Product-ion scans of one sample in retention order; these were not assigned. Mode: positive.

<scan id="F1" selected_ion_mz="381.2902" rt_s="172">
<mz>214.2504 135.1190 121.1005 149.1289 338.3333 321.3058 303.2980 123.1168 100.1130 91.0538 156.1843 305.2423 106.0559 351.2941 107.0901 267.1146 318.2837 261.0966 100.0693 114.0947 213.2064 157.0974 183.0475 212.2323 247.2383 339.3489 215.2509 237.2186</mz>
<intensity>100 94 67 65 64 62 55 52 45 44 44 44 42 41 39 39 39 38 38 38 37 36 36 36 36 36 35 35</intensity>
</scan>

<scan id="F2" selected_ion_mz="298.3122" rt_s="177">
<mz>298.3123 102.0928 135.9692 109.1012 197.8851 148.0931 78.8934 215.8904 178.1663 215.2221 236.1588 231.9591 231.9137 186.1851 91.9669 269.1035 117.9658 119.0890 162.9093 256.9730 161.1308 169.1586 176.9849 196.8798 272.1839 230.9007 110.0983 158.1594</mz>
<intensity>100 16 15 15 14 12 10 10 10 10 9 9 9 8 8 8 8 8 8 7 7 7 7 7 7 7 7 7</intensity>
</scan>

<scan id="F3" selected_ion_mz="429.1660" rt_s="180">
<mz>427.3253 416.1575 187.0004 415.1376 176.9868 121.9573 174.0862 198.0341 114.0277 150.9890 173.9996 176.0060 191.0157 146.9114 258.0900 381.3134 100.9556 320.2312 372.8142 120.9649 148.0069 413.3737 192.9994 295.1319 105.0710 191.1027 314.3325 374.0856</mz>
<intensity>100 78 75 74 58 54 54 54 53 53 53 53 53 52 52 52 50 50 49 48 48 48 47 47 47 47 47 46</intensity>
</scan>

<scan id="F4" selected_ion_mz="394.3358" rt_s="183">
<mz>394.3363 134.0933 116.9859 189.0015 213.0347 179.0449 351.8203 111.1148 239.1015 311.8596 311.1475 186.9797 190.0050 303.1389 57.9151 167.0293 156.9764 162.9850 174.9937 231.0772 157.0088 165.0163 218.9812 126.9980 139.9992 152.9851 175.1511 228.1286</mz>
<intensity>100 21 4 3 3 3 3 3 3 3 3 2 2 2 2 2 2 2 2 2 2 2 2 2 2 2 2 2</intensity>
</scan>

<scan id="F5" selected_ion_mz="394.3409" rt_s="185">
<mz>394.3405 134.0955 322.2457 323.2576 174.9874 143.0014 346.7758 212.9981 185.0073 332.1747 156.9810 191.0216 313.1798 106.0603 125.9859 321.7267 297.1401 137.1346 259.0746 176.0725 145.9977 239.0644 159.0296 215.8272 237.0803 173.0016 251.1252 160.9883</mz>
<intensity>100 18 6 5 3 3 2 2 2 2 2 2 2 2 2 2 2 2 2 2 2 2 2 2 2 2 2 2</intensity>
</scan>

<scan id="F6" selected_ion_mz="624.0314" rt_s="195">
<mz>622.0286 540.0054 477.9886 475.9913 393.9696 558.0143 624.0338</mz>
<intensity>100 13 6 5 5 4 3</intensity>
</scan>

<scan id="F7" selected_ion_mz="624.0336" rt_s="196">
<mz>622.0286 540.0043 477.9872 558.0161 475.9908 393.9686</mz>
<intensity>100 15 6 6 3 3</intensity>
</scan>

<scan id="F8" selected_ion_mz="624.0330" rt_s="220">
<mz>622.0288 540.0048 477.9877 558.0137 475.9922 393.9702 455.9868 624.0325 413.9760</mz>
<intensity>100 15 7 5 4 3 3 3 3</intensity>
</scan>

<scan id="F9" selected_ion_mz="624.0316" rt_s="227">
<mz>622.0291 540.0049 477.9876 558.0155 475.9939 393.9700</mz>
<intensity>100 15 7 5 4 3</intensity>
</scan>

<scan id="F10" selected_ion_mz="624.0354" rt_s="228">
<mz>622.0292 540.0059 477.9889 558.0157 455.9850 624.0338</mz>
<intensity>100 12 5 5 3 3</intensity>
</scan>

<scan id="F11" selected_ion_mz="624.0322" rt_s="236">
<mz>622.0287 540.0054 477.9887 558.0159 475.9925 455.9860 624.0319</mz>
<intensity>100 14 6 5 4 3 3</intensity>
</scan>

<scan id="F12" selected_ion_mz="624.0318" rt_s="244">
<mz>622.0286 540.0044 477.9874 558.0165 393.9700 475.9934</mz>
<intensity>100 13 6 4 4 3</intensity>
</scan>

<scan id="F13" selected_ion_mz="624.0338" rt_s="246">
<mz>622.0286 540.0051 558.0143 477.9878 393.9694</mz>
<intensity>100 13 5 5 3</intensity>
</scan>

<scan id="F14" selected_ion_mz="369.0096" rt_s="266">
<mz>285.9536 355.9509 165.0047 280.8206 313.9430 120.9801 247.9261 303.1802 326.9818 244.7896 149.0290 195.9860 351.9363 297.8358 276.9865 365.8004 288.9865 250.9011</mz>
<intensity>100 95 76 74 71 69 67 63 62 61 51 51 51 51 50 50 49 49</intensity>
</scan>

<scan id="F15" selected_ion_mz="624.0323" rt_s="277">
<mz>622.0283 540.0044 477.9877 558.0153 393.9682 455.9852</mz>
<intensity>100 12 5 4 4 3</intensity>
</scan>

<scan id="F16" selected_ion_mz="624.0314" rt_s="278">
<mz>622.0284 540.0043 477.9878 558.0146 455.9853</mz>
<intensity>100 11 5 4 3</intensity>
</scan>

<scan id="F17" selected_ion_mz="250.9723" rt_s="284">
<mz>115.9596 113.9664 133.9708 116.9562 134.9936 203.9232 151.9766 198.9271 114.9682 134.9714 225.8575 226.8951 184.9697 226.9001 148.9052 141.9731 167.9189 208.8836 45.9711 94.9571 210.9312 156.0349 185.9199 203.8863 205.9350 126.9731 155.8785 97.9897</mz>
<intensity>100 15 14 10 10 9 8 8 8 8 8 8 8 8 7 7 7 7 7 7 7 7 7 7 7 7 7 6</intensity>
</scan>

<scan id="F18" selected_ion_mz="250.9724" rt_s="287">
<mz>115.9588 133.9712 116.9619 178.9211 203.9346 109.0484 114.9606 249.0845 205.9036 131.9714 139.0396 189.9309 203.0895 228.9178 107.0462 212.8582 182.9693 225.9292 115.9095 118.0033 185.9280 117.9579 223.1027 164.9944 99.9493 149.9379 167.9154 187.9227</mz>
<intensity>100 38 23 16 13 10 10 10 10 9 9 9 9 9 9 9 8 8 8 8 8 8 8 8 8 8 8 8</intensity>
</scan>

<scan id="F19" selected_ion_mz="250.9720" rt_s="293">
<mz>115.9601 133.9693 116.9636 134.9718 216.9113 248.8869 156.0672 167.9170 93.0095 182.8564 166.9252 208.8721 229.9566 119.9546 114.9611 182.9693 173.8657 206.9232 226.9522 113.9635 132.9826 162.9023 178.8839 238.8917 168.9989 174.8965 170.9296 232.8746</mz>
<intensity>100 40 15 13 11 11 11 10 10 10 10 9 9 9 9 9 8 8 8 8 8 8 8 8 8 8 8 7</intensity>
</scan>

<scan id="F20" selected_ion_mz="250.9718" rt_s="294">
<mz>115.9593 133.9677 116.9642 152.9483 226.9492 247.0027 214.9427 133.9977 208.9411 188.9734 218.8684 194.9411 124.0891 226.8714 202.9678 98.9859 114.9635 115.9845 212.1049 96.9379 151.9772 192.9507 243.9103 150.9107 182.9075 189.8789 227.9505 117.9557</mz>
<intensity>100 36 24 19 15 13 12 12 12 12 12 11 11 11 11 10 10 10 10 10 10 10 9 9 9 9 9 9</intensity>
</scan>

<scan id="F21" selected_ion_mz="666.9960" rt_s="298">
<mz>622.0273 623.0294 540.0079 455.9881 477.9818 602.0184 572.5505 411.7704 424.9347 501.3522 393.9853 349.9563 250.1712 408.0678 519.9995 248.0097 289.9507 513.7115 152.0508 228.9149 269.9685 333.9522 386.0242 508.1044 558.0699 192.9480 345.8436 475.9945</mz>
<intensity>100 27 12 8 8 8 7 6 6 6 6 6 6 6 6 6 6 6 5 5 5 5 5 5 5 5 5 5</intensity>
</scan>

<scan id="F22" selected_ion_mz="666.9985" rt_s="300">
<mz>622.0261 623.0291 540.0021 455.9826 191.9691 288.7976 558.0124 624.0287 393.9753 457.9898 490.7273 509.7097 476.5468 622.1520 468.3163 427.1133 543.9046 587.6887 597.6379 268.9896 342.7786 521.0043 521.7078 336.1753 227.9806 358.0108 475.9931 513.6260</mz>
<intensity>100 17 13 6 6 6 5 5 5 5 5 5 5 5 4 4 4 4 4 4 4 4 4 4 4 4 4 4</intensity>
</scan>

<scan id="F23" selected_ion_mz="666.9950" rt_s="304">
<mz>622.0283 540.0056 623.0279 540.0543 602.0223 569.8852 477.9936 393.9718 274.9260 491.2734 363.7807 455.9868 603.0438 655.3664 519.6938 244.8270 210.9630 368.2071 345.2376 487.1535 497.7180 541.0204 520.0518 413.9752 624.0419 423.9763 457.9893 496.0033</mz>
<intensity>100 16 13 10 9 8 7 7 6 6 6 6 6 6 6 6 5 5 5 5 5 5 5 5 5 5 5 5</intensity>
</scan>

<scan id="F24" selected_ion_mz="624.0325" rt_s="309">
<mz>622.0287 540.0046 477.9874 558.0140 393.9695 475.9927</mz>
<intensity>100 11 6 4 3 3</intensity>
</scan>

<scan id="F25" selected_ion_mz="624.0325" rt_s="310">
<mz>622.0289 540.0048 477.9883 558.0142 393.9688</mz>
<intensity>100 11 4 4 3</intensity>
</scan>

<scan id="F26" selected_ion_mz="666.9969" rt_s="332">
<mz>622.0257 623.0312 558.0212 455.9971 243.1133 433.8358 540.0016 551.7956 188.9626 312.9876 457.8497 622.1011 125.0342 331.9430 149.0558 337.2077 600.7766 381.3016 393.9695 606.8676 159.0941 333.1609 531.9965 305.8652 483.9786 217.0433 390.0261 435.9831</mz>
<intensity>100 15 13 11 9 9 9 8 8 8 8 8 8 8 8 8 7 7 7 7 7 7 7 7 7 7 7 7</intensity>
</scan>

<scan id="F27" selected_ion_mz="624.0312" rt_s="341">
<mz>622.0288 540.0050 477.9877 558.0143 475.9918</mz>
<intensity>100 13 5 3 3</intensity>
</scan>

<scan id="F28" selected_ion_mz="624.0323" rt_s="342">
<mz>622.0284 540.0050 477.9868 558.0150 475.9926 393.9693</mz>
<intensity>100 12 5 4 3 3</intensity>
</scan>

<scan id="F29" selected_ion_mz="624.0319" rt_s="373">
<mz>622.0286 540.0058 477.9889 558.0155 393.9693 475.9927 455.9871</mz>
<intensity>100 15 7 6 4 4 3</intensity>
</scan>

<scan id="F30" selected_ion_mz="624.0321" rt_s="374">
<mz>622.0286 540.0046 477.9874 558.0148 475.9931 393.9692</mz>
<intensity>100 14 7 4 4 4</intensity>
</scan>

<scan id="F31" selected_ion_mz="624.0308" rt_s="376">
<mz>622.0284 540.0029 477.9882 558.0157 475.9937 393.9691 455.9867 624.0322</mz>
<intensity>100 13 5 5 4 4 3 3</intensity>
</scan>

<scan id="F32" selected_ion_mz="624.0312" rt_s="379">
<mz>622.0287 540.0048 477.9876 558.0150 455.9865 475.9925 393.9705 624.0290</mz>
<intensity>100 17 8 5 4 4 3 3</intensity>
</scan>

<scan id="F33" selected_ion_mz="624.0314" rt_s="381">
<mz>622.0286 540.0053 477.9876 558.0158 393.9677 475.9928 331.9541 624.0299</mz>
<intensity>100 14 8 6 5 5 3 3</intensity>
</scan>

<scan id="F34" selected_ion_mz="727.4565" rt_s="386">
<mz>727.4568 292.2403 626.8969 455.1914 308.9743 495.9908 537.6743 284.8224 421.2310 460.9005 558.1740 371.1582 443.0937 510.0740 670.3571 365.2120 215.1238 466.4305 331.0891 425.7306 466.6924 617.5999 277.0795 229.0536 341.1773 685.5733 184.0818 286.9970</mz>
<intensity>100 11 10 9 9 9 9 8 8 8 8 8 8 8 8 8 7 7 7 7 7 7 7 7 7 7 7 7</intensity>
</scan>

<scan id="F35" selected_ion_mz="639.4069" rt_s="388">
<mz>639.4058 335.1212 141.1668 133.0975 191.1770 287.1385 395.2333 478.6543 183.0288 339.1731 427.1796 532.0291 559.8753 273.0181 289.1495 333.7819 526.6828 292.0025 401.1235 582.9286 626.6331 637.7383 325.8152 325.9910 361.2342 488.5815 199.0873 371.1571</mz>
<intensity>100 15 14 13 12 12 12 11 10 10 10 10 10 10 10 10 9 9 9 9 9 9 9 9 9 9 9 9</intensity>
</scan>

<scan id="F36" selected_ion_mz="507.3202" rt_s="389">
<mz>507.3221 161.0960 190.1528 338.9786 381.1827 185.0995 323.2637 425.7931 439.1362 315.0255 220.0459 303.0532 358.7390 169.9616 171.0128 207.0402 232.0892 260.8297 505.3358 419.0970 448.1249 233.0137 251.2312 258.8751 263.0881 345.0772 189.0142 385.0425</mz>
<intensity>100 10 8 8 8 7 7 7 7 7 7 7 7 7 7 7 7 7 7 7 7 7 7 7 7 7 7 7</intensity>
</scan>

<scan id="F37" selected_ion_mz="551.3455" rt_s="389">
<mz>551.3420 301.1323 465.2557 359.0403 191.1490 307.2176 364.9286 385.8425 320.0303 128.1183 182.8886 184.8805 315.1808 358.4078 440.9876 452.1312 254.0145 447.8977 277.2172 345.2286 376.0891 428.0602 305.9510 379.0283 320.2295 120.9870 187.0082 217.0352</mz>
<intensity>100 20 12 12 12 11 11 10 9 9 9 9 9 9 9 9 9 9 8 8 8 8 8 8 8 8 8 8</intensity>
</scan>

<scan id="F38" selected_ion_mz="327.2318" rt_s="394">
<mz>327.2303 220.8692 186.2243 243.8931 215.8967 217.8825 261.8964 215.1497 98.9675 288.1229 191.0062 245.0344 118.9764 111.1188 271.7223 184.2080 101.9619 256.8907 97.0689 252.9300 116.9707 137.1332 234.9116 95.0850 109.0956 163.1533 187.2257 150.0274</mz>
<intensity>100 27 26 18 17 16 15 13 13 13 12 12 12 11 11 11 11 11 11 10 10 10 10 10 10 10 10 10</intensity>
</scan>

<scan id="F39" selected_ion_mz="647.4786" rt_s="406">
<mz>647.4802 153.9865 345.2189 200.9381 470.7060 353.8442 644.3586 135.0819 143.9916 309.2912 266.1760 406.2312 302.8439 177.1743 107.0506 339.0127 482.9786 645.8985 105.0486 195.0700 289.9194 441.1996 310.1655 325.2189 379.2819 409.2455 365.1354 158.9719</mz>
<intensity>100 7 7 7 7 7 7 7 7 6 6 6 6 6 6 6 6 6 6 5 5 5 5 5 5 5 5 5</intensity>
</scan>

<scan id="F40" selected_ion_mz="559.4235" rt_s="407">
<mz>559.4277 342.2368 284.8228 201.0364 429.0912 312.9756 261.1243 407.0962 363.0410 253.1210 203.0396 319.1741 211.9121 274.7070 179.9817 304.9779 393.3061 557.4465 199.0908 249.1865 512.2894 233.8993 286.9413 317.2239 335.2673 351.8384 557.0242 149.0949</mz>
<intensity>100 17 13 13 11 11 11 11 11 11 10 10 10 10 10 10 9 9 9 9 9 9 9 9 9 9 9 9</intensity>
</scan>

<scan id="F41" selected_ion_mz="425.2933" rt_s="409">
<mz>184.9865 185.0116 377.2778 169.0070 189.9342 203.0364 153.0919 172.9943 336.1591 358.1936 297.1346 325.2356 173.0702 201.0191 425.2932 191.0124 200.0030 219.0398 119.1113 175.1106 179.0386 231.1104 160.9963 217.1640 331.1702 158.9939 169.9904 323.2146</mz>
<intensity>100 91 84 78 77 77 75 75 75 75 73 71 70 69 69 65 65 64 62 62 62 62 60 60 60 59 59 59</intensity>
</scan>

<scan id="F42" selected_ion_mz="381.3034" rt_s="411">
<mz>303.3130 149.1337 338.3407 214.2551 321.3203 226.2177 142.1265 135.1197 184.1741 111.1194 381.3030 127.1145 256.1537 189.0153 259.2457 151.1164 100.0751 313.8627 322.3307 174.9954 282.2858 296.3340 100.0965 111.0838 163.0020 225.1039 153.1325 233.2271</mz>
<intensity>100 99 99 94 92 89 87 77 64 53 52 52 51 50 49 48 47 46 46 45 45 45 45 44 44 44 43 43</intensity>
</scan>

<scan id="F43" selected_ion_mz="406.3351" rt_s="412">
<mz>360.3308 406.3368 189.0072 361.3345 221.0218 220.0477 189.1657 275.7989 323.1642 121.0153 193.1230 222.0336 324.1942 149.0222 167.1366 363.2211 109.1211 151.1530 381.1342 187.0909 207.0388 222.1314 301.8792 84.0718 163.1492 179.1747 209.0946 251.1801</mz>
<intensity>100 41 21 18 16 15 14 14 14 13 13 13 13 11 11 11 11 11 11 11 11 11 11 10 10 10 10 10</intensity>
</scan>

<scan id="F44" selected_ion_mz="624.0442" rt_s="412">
<mz>622.0402 540.0150 477.9969 558.0273 393.9772 476.0007 624.0420 455.9949</mz>
<intensity>100 14 5 5 4 4 3 3</intensity>
</scan>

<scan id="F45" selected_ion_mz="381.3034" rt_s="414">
<mz>214.2616 215.2611 189.0100 152.9990 321.3229 321.2057 379.2934 203.1618 381.3036 156.1450 264.1562 139.1527 212.2570 339.2397 379.1967 97.0750 338.2153 300.8133 308.8159 325.1794 338.3421 136.1142 212.2048 163.1519 186.9850 193.0072 247.2421 254.8416</mz>
<intensity>100 80 71 59 56 53 53 51 51 47 43 42 40 40 40 39 39 38 38 37 37 36 36 36 36 36 36 36</intensity>
</scan>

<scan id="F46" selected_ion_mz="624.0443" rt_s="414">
<mz>622.0401 540.0143 477.9973 558.0248 393.9781</mz>
<intensity>100 14 6 6 4</intensity>
</scan>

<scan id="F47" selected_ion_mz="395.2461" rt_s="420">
<mz>197.1608 191.0049 199.0285 183.0243 140.0077 255.1879 190.0145 175.0025 135.1005 115.9669 177.0925 177.1665 222.0903 134.1009 172.0995 349.2460 313.1694 155.0368 211.8924 242.0719 340.1522 133.9799 135.9822 267.1403 150.9823 176.9879 193.0515 303.2317</mz>
<intensity>100 99 86 83 81 78 76 74 72 71 71 71 71 70 70 70 69 67 67 66 65 64 64 64 63 63 63 63</intensity>
</scan>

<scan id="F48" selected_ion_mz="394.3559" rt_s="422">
<mz>394.3557 134.0992 323.2659 322.2580 131.0049 189.0079 142.9994 217.8841 140.0130 157.0263 195.0460 158.9941 282.2307 349.3100 275.1572 167.0374 126.9847 235.8959 379.3214 135.0975 148.9770 156.9864 199.0248 256.2665 273.1035 355.2570 149.0231 186.9860</mz>
<intensity>100 18 10 6 5 5 5 5 5 5 5 4 4 4 4 4 4 4 4 4 4 4 4 4 4 4 4 4</intensity>
</scan>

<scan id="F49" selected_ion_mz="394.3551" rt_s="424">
<mz>394.3548 134.0994 322.2582 323.2672 184.9924 174.9976 131.0007 324.2698 173.0134 282.2244 141.0002 385.8035 201.0039 128.9722 135.1028 160.9941 353.2591 170.0255 215.0618 216.0190 125.9860 171.0379 253.9139 177.0111 252.1760 106.0661 110.0623 144.9833</mz>
<intensity>100 19 6 5 3 2 2 2 2 2 2 2 2 2 2 2 2 2 2 2 2 1 1 1 1 1 1 1</intensity>
</scan>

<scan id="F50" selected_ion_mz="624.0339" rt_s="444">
<mz>622.0290 540.0045 477.9883 558.0178 393.9687 624.0309 475.9925 413.9762 455.9859</mz>
<intensity>100 15 6 5 5 4 4 3 3</intensity>
</scan>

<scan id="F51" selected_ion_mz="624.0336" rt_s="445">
<mz>622.0289 540.0051 558.0136 477.9896 455.9858 393.9702 475.9934 624.0308</mz>
<intensity>100 14 5 5 5 5 4 3</intensity>
</scan>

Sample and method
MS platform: maXis
Study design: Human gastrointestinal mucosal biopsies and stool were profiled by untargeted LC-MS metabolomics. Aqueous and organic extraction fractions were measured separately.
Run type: blank
Method: organic extract, maXis
Title: Human dataset
